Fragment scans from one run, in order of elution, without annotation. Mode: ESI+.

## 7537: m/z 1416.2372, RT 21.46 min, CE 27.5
Product m/z  INTENSITY
142.0164  471
339.0188  398
360.7247  472
369.3538  1000
443.4911  415
548.0010  509
647.1919  481
900.5546  418
1404.4060  543

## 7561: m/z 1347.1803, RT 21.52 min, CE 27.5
Product m/z  INTENSITY
107.8551  114
146.0852  111
177.2171  106
192.2294  112
303.2299  140
329.2453  802
330.2468  141
348.9734  137
441.9855  123
671.5730  340
672.5833  224
697.5909  1000
698.5985  917
855.7964  123

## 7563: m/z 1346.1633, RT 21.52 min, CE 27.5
Product m/z  INTENSITY
183.7784  66
201.7785  57
303.2313  156
329.2452  494
369.3540  194
370.3553  144
371.3588  86
392.8747  61
671.5746  298
677.7142  74
697.5926  1000
829.4091  77
1015.7202  77

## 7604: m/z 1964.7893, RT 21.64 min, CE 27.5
Product m/z  INTENSITY
135.1172  64
147.1173  99
149.1329  34
161.1330  111
175.1486  55
189.1644  33
203.1799  34
215.1801  39
217.1960  23
219.2112  23
229.1957  25
233.2272  35
243.2112  52
247.2426  25
257.2271  36
259.2426  41
273.2580  22
287.2740  38
369.3528  1000
370.3560  145

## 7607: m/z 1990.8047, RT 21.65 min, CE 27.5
Product m/z  INTENSITY
147.1173  97
149.1332  38
161.1330  112
175.1489  54
189.1640  38
203.1805  35
215.1798  37
217.1961  24
219.2117  22
229.1962  24
233.2274  43
243.2115  68
247.2437  26
257.2269  33
259.2430  36
287.2737  36
369.3527  1000
370.3560  154

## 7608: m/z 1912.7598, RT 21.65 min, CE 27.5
Product m/z  INTENSITY
133.1008  22
135.1175  65
147.1174  94
149.1328  39
161.1330  99
175.1486  45
189.1636  30
203.1810  31
215.1800  40
217.1948  25
229.1952  24
233.2275  43
243.2115  58
247.2424  21
257.2283  34
259.2425  36
273.2589  21
287.2733  37
369.3526  1000
370.3561  159

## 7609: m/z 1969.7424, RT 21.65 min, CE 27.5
Product m/z  INTENSITY
161.1321  23
303.2302  318
304.2334  29
329.2459  37
369.3526  99
370.3554  69
371.3599  29
671.5761  1000
672.5792  238
697.5916  91
698.5953  26

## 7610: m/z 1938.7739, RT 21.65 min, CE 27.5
Product m/z  INTENSITY
133.1013  25
135.1173  72
147.1174  85
149.1327  50
161.1330  119
175.1487  60
189.1645  43
203.1804  42
215.1798  29
217.1958  22
219.2107  23
229.1954  26
233.2272  45
243.2109  69
247.2428  25
257.2265  37
259.2426  32
273.2592  26
287.2743  49
369.3527  1000
370.3558  184

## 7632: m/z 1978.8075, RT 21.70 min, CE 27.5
Product m/z  INTENSITY
147.1169  83
149.1329  42
161.1324  110
163.1481  23
175.1486  76
189.1633  30
198.3047  23
205.1956  38
212.2447  21
215.1799  50
217.1934  28
229.1974  29
233.2267  33
243.2122  60
257.2258  46
287.2739  42
369.3528  1000
370.3550  129
383.3685  164
455.2338  27
756.9691  37

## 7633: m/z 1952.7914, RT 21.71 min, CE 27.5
Product m/z  INTENSITY
135.1170  65
147.1167  108
149.1327  56
161.1327  108
165.1639  22
173.1331  21
175.1482  51
189.1640  39
192.9238  26
193.1962  21
203.1802  63
229.1969  32
233.2265  36
243.2117  51
257.2270  61
287.2732  57
299.0617  29
369.3528  1000
370.3532  147
383.3681  40
390.6905  25
460.4859  26
1773.0400  42

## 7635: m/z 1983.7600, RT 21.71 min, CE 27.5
Product m/z  INTENSITY
141.1190  50
149.1333  53
167.0553  68
225.0436  121
239.0959  97
299.0629  169
303.2300  447
329.2464  306
355.0748  59
359.0306  95
369.3519  256
370.3565  150
371.3616  56
397.3824  128
398.3888  95
402.9765  57
477.9354  63
667.0061  63
671.5756  1000
672.5814  250
685.5914  291
686.5911  74
697.5918  783
697.7000  71
698.5988  194
852.1030  60
923.6385  62
1597.9023  81

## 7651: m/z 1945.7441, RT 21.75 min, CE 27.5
Product m/z  INTENSITY
142.1903  46
172.0798  52
181.4546  62
225.0432  100
239.0949  160
299.0651  101
300.0638  91
303.2304  432
304.2346  63
305.1507  78
329.2472  115
354.1066  67
356.7086  78
359.0283  81
568.0444  80
659.5817  128
671.5762  1000
672.5831  246
673.5903  151
685.5931  282
697.5936  305
698.5904  151
699.6112  167
1396.1581  97
1537.6832  100
1869.7495  121

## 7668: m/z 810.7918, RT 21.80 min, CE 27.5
Product m/z  INTENSITY
57.0340  421
57.0704  830
71.0858  807
85.1013  473
91.9507  1000
184.0739  874
323.8125  392
432.9847  391
443.0565  406
510.9692  420
537.4976  348
625.1212  393
654.0685  403
741.9552  370

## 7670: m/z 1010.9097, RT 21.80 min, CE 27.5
Product m/z  INTENSITY
81.0703  819
83.0859  499
91.9525  900
95.0859  735
111.1174  326
121.1019  432
123.1168  341
135.1172  419
138.8470  308
161.1324  373
184.0742  913
330.3819  329
713.6446  1000
855.4665  355
886.9739  379

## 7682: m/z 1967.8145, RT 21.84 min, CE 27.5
Product m/z  INTENSITY
135.1164  60
147.1170  116
149.1322  47
161.1326  103
172.0597  33
175.1489  90
243.2106  68
272.9776  45
369.3525  1000
370.3569  48
931.3190  57
1072.8612  74
1288.7018  64
1809.0039  66

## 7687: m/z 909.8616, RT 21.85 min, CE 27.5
Product m/z  INTENSITY
63.9916  272
69.0704  396
71.0858  293
91.9519  1000
95.0858  393
97.1014  351
109.1014  346
273.0167  262
315.1135  301
608.5652  416
609.5781  377
637.5437  302

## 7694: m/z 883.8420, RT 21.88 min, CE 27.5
Product m/z  INTENSITY
75.9817  172
91.9528  1000
286.9654  166
553.4084  174

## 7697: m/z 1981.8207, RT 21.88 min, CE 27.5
Product m/z  INTENSITY
136.1203  37
147.1171  163
148.1207  62
149.1332  61
161.1329  187
162.1361  54
175.1488  85
176.1519  36
189.1646  55
203.1806  42
215.1796  56
219.2115  39
233.2273  56
243.2113  96
244.2147  43
257.2262  54
259.2419  60
287.2741  37
305.2460  237
312.2904  100
369.3527  1000
370.3558  960
371.3591  345
372.3622  57
673.5911  672
674.5975  38
679.6320  37
680.6355  309

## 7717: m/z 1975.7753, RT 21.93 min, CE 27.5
Product m/z  INTENSITY
147.1172  59
161.1330  50
175.1484  31
189.1637  22
215.1797  24
243.2112  25
305.2459  377
306.2494  27
369.3527  413
370.3557  129
371.3582  56
372.3616  21
673.5912  1000
674.5950  236
699.6138  25

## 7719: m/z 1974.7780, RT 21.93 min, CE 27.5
Product m/z  INTENSITY
136.1200  35
147.1172  139
148.1201  54
149.1325  59
161.1331  163
162.1358  32
175.1490  85
189.1642  73
201.1644  30
203.1797  43
215.1800  42
216.1835  29
229.1955  42
233.2272  45
243.2115  80
244.2137  47
257.2277  32
259.2415  26
260.2471  28
273.2599  35
287.2767  37
305.2455  337
369.3525  894
370.3558  717
371.3591  282
372.3642  40
673.5914  1000
674.5930  25

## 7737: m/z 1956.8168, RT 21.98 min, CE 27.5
Product m/z  INTENSITY
135.1168  39
147.1167  44
149.1326  22
161.1329  37
189.1646  26
279.2298  36
305.2466  327
306.2499  39
311.2833  26
312.2899  333
313.2932  46
356.3976  21
369.3517  344
370.3564  138
371.3590  52
516.0245  22
647.5786  63
673.5910  947
674.5956  270
679.6310  42
680.6356  1000
681.6404  273
1227.7272  28
1259.2347  26

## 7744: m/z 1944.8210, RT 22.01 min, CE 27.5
Product m/z  INTENSITY
135.1173  65
147.1173  105
149.1330  45
161.1330  115
175.1487  57
189.1645  36
203.1802  31
215.1802  36
217.1954  22
219.2113  21
229.1957  24
233.2268  39
243.2114  61
247.2429  24
257.2273  33
259.2430  40
273.2586  23
287.2735  38
369.3527  1000
370.3560  147

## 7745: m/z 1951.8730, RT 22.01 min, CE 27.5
Product m/z  INTENSITY
135.1174  67
147.1172  99
149.1328  40
161.1331  102
175.1488  63
179.1800  25
189.1642  43
203.1801  30
215.1795  40
217.1948  22
229.1953  21
233.2264  33
243.2117  59
247.2425  22
257.2274  35
259.2423  36
273.2583  20
287.2740  32
305.2456  134
306.2498  42
369.3527  1000
370.3560  166
673.5915  215
674.5948  233
675.6012  111
676.6008  23

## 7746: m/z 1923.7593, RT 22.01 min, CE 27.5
Product m/z  INTENSITY
135.1165  23
147.1174  36
161.1329  37
175.1477  24
279.2300  125
305.2460  379
306.2493  34
369.3528  216
370.3560  112
371.3595  36
647.5765  243
648.5812  69
673.5918  1000
674.5951  300
688.6026  25

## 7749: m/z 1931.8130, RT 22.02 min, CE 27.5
Product m/z  INTENSITY
133.1012  28
135.1176  81
147.1171  119
149.1329  56
161.1332  138
175.1491  70
189.1643  49
203.1806  50
215.1804  58
217.1962  37
229.1958  48
233.2278  39
243.2115  101
247.2442  39
257.2285  32
259.2432  38
273.2590  39
279.2317  70
287.2758  43
312.2899  220
313.2944  59
369.3528  1000
383.3680  338
647.5740  115
648.5864  65
680.6347  391
681.6383  332
682.6423  51

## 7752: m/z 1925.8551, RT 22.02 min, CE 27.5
Product m/z  INTENSITY
135.1173  63
147.1173  105
149.1329  52
161.1330  105
175.1487  66
189.1638  38
203.1802  40
215.1799  31
229.1948  26
233.2270  43
243.2112  66
247.2420  29
257.2277  32
259.2430  40
273.2586  27
279.2304  70
287.2722  38
305.2458  191
306.2492  62
369.3527  1000
370.3561  173
647.5766  75
648.5776  88
649.5832  34
673.5916  293
674.5957  371
675.6019  215
676.6078  46

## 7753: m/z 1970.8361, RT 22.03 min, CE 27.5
Product m/z  INTENSITY
147.1174  97
149.1325  39
161.1330  106
175.1481  66
189.1646  31
203.1793  46
205.1942  22
215.1796  48
217.1943  24
219.2110  26
229.1964  23
233.2267  31
243.2109  35
257.2276  30
259.2418  25
273.2577  30
287.2746  31
300.7872  21
369.3526  1000
370.3562  161
432.6185  22
680.6370  74
687.6088  67

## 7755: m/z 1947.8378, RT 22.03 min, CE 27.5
Product m/z  INTENSITY
135.1173  102
147.1173  143
148.1198  39
149.1325  62
161.1330  136
163.1486  34
175.1484  95
189.1638  48
203.1796  60
205.1942  26
215.1792  35
216.1839  25
217.1952  44
219.2117  28
233.2265  43
243.2112  58
244.2148  29
247.2426  42
257.2270  41
259.2424  55
287.2735  43
369.3528  1000
370.3560  570
371.3610  171
372.3724  30
383.3691  53
671.5768  58
673.5952  44

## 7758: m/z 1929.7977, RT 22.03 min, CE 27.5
Product m/z  INTENSITY
135.1165  58
147.1168  58
161.1330  102
179.6929  42
211.3981  48
215.1840  39
259.6356  44
279.2298  124
311.2846  60
312.2900  235
342.2904  53
369.3538  388
370.3564  377
371.3587  73
458.3484  53
647.5752  209
647.8770  65
679.6330  133
680.6353  1000
1154.1117  71
1540.6538  73

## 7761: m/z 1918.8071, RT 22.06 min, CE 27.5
Product m/z  INTENSITY
133.1016  25
135.1174  73
147.1173  111
149.1329  42
161.1331  106
175.1487  60
179.1804  20
189.1644  39
203.1798  37
215.1803  41
219.2113  25
229.1954  28
233.2272  41
243.2116  63
247.2427  23
257.2265  33
259.2431  38
273.2581  24
287.2743  36
369.3529  1000
370.3560  165

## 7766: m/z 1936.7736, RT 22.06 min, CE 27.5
Product m/z  INTENSITY
137.3875  38
147.1170  53
161.1319  57
175.5041  39
273.6330  49
279.2306  196
305.2461  504
306.2501  88
361.7023  52
369.3544  181
370.3549  91
371.3593  54
383.5003  57
404.8366  55
647.5752  414
661.5963  206
673.5907  1000
674.5944  333
687.6074  699
688.6086  157
1738.2920  80

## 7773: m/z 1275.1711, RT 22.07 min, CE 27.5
Product m/z  INTENSITY
91.9530  1000
112.1426  160
279.2307  381
280.2353  197
347.8273  174
413.8756  175
648.5770  353
649.5956  249
650.5880  200
986.0553  196
1117.4681  262

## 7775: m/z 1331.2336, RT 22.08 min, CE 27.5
Product m/z  INTENSITY
91.9488  675
91.9550  332
129.9355  148
147.1177  193
160.9055  146
268.1741  170
299.6867  179
305.2470  375
312.2909  279
329.8089  184
361.8851  166
369.3523  1000
370.3565  200
441.9283  179
489.9504  169
526.1117  160
548.9802  157
554.0902  180
653.1413  190
657.0878  172
673.5882  773
680.6337  755
1252.9526  225

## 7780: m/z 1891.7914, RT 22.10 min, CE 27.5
Product m/z  INTENSITY
133.1018  32
135.1165  85
147.1169  108
149.1322  31
161.1330  92
175.1483  52
189.1652  28
203.1793  55
205.1950  30
215.1803  50
243.2109  61
257.2273  36
273.2575  26
274.2632  36
279.4516  30
284.2571  35
302.6098  33
331.6750  33
369.3527  1000
370.0069  32
370.3568  201
380.7722  31
637.4963  46
727.4647  40
1304.9545  39

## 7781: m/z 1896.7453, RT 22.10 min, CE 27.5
Product m/z  INTENSITY
136.4057  64
172.7297  77
215.8446  83
216.8325  80
247.3657  85
259.6268  80
275.2339  95
279.2292  529
362.4090  88
369.3538  233
370.3567  128
405.9863  99
549.0322  118
629.4060  130
647.5727  1000
648.5778  151
688.6010  127
726.9807  129
775.1847  111

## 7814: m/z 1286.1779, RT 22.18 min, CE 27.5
Product m/z  INTENSITY
91.9494  1000
91.9557  287
112.9799  121
253.8644  127
279.2297  220
333.9316  119
343.2224  140
555.2562  121
661.5897  197
689.6141  149
1211.3134  138

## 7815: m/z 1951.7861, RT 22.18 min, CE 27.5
Product m/z  INTENSITY
163.4107  140
265.9626  180
280.1796  205
305.2456  373
369.3533  831
370.3568  229
673.5925  1000
674.6017  280
1079.3558  312

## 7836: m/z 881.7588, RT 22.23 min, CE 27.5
Product m/z  INTENSITY
69.9897  119
77.0850  137
91.9521  1000
196.9766  133
202.2598  137
580.5479  168
629.8580  146
881.7551  773

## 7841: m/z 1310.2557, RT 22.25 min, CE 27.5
Product m/z  INTENSITY
91.9477  558
91.9540  1000
104.1151  262
118.0477  226
147.1177  312
269.1397  245
316.3560  244
369.3526  708
370.3539  599
604.8300  254
630.6202  251
816.2096  302
867.4092  253
888.2632  308

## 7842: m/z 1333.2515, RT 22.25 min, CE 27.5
Product m/z  INTENSITY
226.8079  484
228.8719  427
369.3554  1000
680.6426  567
1134.9033  481

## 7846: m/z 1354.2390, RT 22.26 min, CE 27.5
Product m/z  INTENSITY
319.1038  92
333.2783  515
369.3532  344
701.6225  1000
702.6301  134
1066.6530  130

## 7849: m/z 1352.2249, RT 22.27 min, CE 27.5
Product m/z  INTENSITY
326.9847  611
369.3542  618
370.3545  1000
406.1606  655
701.6154  866

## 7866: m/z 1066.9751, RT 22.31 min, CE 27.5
Product m/z  INTENSITY
81.0702  671
91.9485  344
91.9536  751
95.0855  946
97.1015  341
133.1019  374
184.0735  479
348.0700  416
408.3940  394
599.5054  550
692.6614  391
769.7046  1000
937.6109  453
948.9421  503
997.0441  399

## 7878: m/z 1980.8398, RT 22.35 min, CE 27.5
Product m/z  INTENSITY
147.1175  28
161.1330  34
307.2614  451
308.2656  47
369.3523  157
370.3586  57
673.5931  42
674.6026  42
675.6075  1000
676.6109  270
716.6397  71

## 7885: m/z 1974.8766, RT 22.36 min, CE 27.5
Product m/z  INTENSITY
147.1171  121
149.1330  34
161.1329  127
174.3475  40
203.1800  61
215.1805  47
229.1963  50
233.2264  62
243.2115  83
257.8214  48
259.2450  54
328.0769  51
369.3532  1000
370.3563  205
779.3770  76
829.2870  60
833.3317  76
916.7505  79
1633.5753  69

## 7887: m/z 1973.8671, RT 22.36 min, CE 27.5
Product m/z  INTENSITY
140.5237  41
147.1173  58
161.1325  85
166.6235  54
229.1958  69
243.2109  95
301.7719  75
318.5147  69
322.9468  73
324.3697  72
369.3534  1000
370.3573  127
689.5919  90
975.6979  98
1605.4110  100

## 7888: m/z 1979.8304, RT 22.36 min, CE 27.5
Product m/z  INTENSITY
147.1168  157
148.1203  40
149.1324  84
161.1329  172
175.1485  67
179.1794  39
215.1801  71
217.1971  38
230.1990  37
233.2267  43
243.2115  73
247.2418  37
287.2742  62
303.2287  81
305.2462  100
307.2614  68
369.3530  1000
370.3561  738
371.3589  179
377.5165  45
671.5799  130
672.5817  148
673.5938  260
674.5916  67
675.6097  128
1234.9757  55
1420.4971  49
1721.5477  54

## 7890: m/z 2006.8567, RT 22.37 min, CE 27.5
Product m/z  INTENSITY
156.4304  216
180.0954  198
187.8931  201
217.1491  192
234.1986  199
259.7618  198
270.3655  210
701.6254  1000
898.6880  269
1415.8822  302

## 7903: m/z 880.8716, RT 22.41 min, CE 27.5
Product m/z  INTENSITY
71.0857  404
85.1016  734
91.9492  1000
91.9554  382
117.0884  302
142.1166  268
279.1958  281

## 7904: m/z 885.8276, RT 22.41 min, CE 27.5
Product m/z  INTENSITY
71.0720  344
91.9487  1000
91.9548  843
93.0368  424
94.9021  395
283.2274  392
348.0886  414
352.7320  417
579.1482  429

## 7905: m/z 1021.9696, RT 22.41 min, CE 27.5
Product m/z  INTENSITY
91.0473  186
91.9508  1000
111.1168  219
139.8222  218
213.1858  198
241.1816  239
369.3545  340
416.4447  203

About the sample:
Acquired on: Thermo Q Exactive Orbitrap
Run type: pooled QC
This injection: material: Blood (plasma); chromatography: Reversed phase; Thermo Acclaim C30 (150 x 2.1mm,3um)
Title: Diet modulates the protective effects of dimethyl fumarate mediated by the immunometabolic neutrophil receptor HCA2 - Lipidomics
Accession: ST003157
